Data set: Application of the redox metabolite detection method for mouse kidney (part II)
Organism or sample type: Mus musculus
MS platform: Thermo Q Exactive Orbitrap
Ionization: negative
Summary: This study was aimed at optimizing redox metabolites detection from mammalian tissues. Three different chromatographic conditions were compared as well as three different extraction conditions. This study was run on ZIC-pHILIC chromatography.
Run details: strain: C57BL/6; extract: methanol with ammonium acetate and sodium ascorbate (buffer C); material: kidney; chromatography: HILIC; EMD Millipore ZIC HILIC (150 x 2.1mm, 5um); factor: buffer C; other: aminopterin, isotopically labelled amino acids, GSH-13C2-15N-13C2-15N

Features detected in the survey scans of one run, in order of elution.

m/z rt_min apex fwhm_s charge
179.989 2.33 8.1e4 9 -
287.143 2.33 7.9e4 6 -
188.075 2.33 7.6e4 7 -
243.171 2.35 5.3e5 9 1
76.970 2.36 6.2e5 41 -
268.155 2.36 2.3e5 7 1
254.140 2.36 2.3e5 9 1
228.160 2.36 1.7e5 6 1
291.125 2.36 1.4e5 9 -
127.076 2.36 1.2e5 37 -
390.171 2.36 1.0e5 6 -
116.929 2.36 9.3e4 19 -
211.098 2.36 9.2e4 10 -
107.934 2.36 9.0e4 7 -
197.987 2.36 8.4e4 18 -
321.095 2.36 8.4e4 10 -
207.012 2.38 4.3e5 9 -
204.070 2.38 4.3e5 4 -
248.093 2.38 4.2e5 6 1
252.080 2.38 1.6e5 14 -
185.028 2.38 1.4e5 9 -
363.218 2.38 1.1e5 9 -
243.044 2.38 8.0e4 6 -
251.086 2.41 1.5e5 6 -
263.140 2.41 1.4e5 7 -
365.234 2.41 1.3e5 8 1
537.161 2.41 1.1e5 7 -
236.042 2.41 1.1e5 6 -
140.072 2.41 1.1e5 7 -
261.128 2.41 9.3e4 6 -
135.045 2.41 8.2e4 81 -
238.128 2.41 8.2e4 28 -
360.239 2.41 8.2e4 6 -
227.165 2.41 7.6e4 7 -
228.124 2.43 3.4e5 6 -
323.089 2.43 1.8e5 11 -
313.250 2.43 1.3e5 6 -
241.085 2.43 1.1e5 6 -
415.234 2.43 8.0e4 4 -
231.081 2.43 5.4e5 4 -
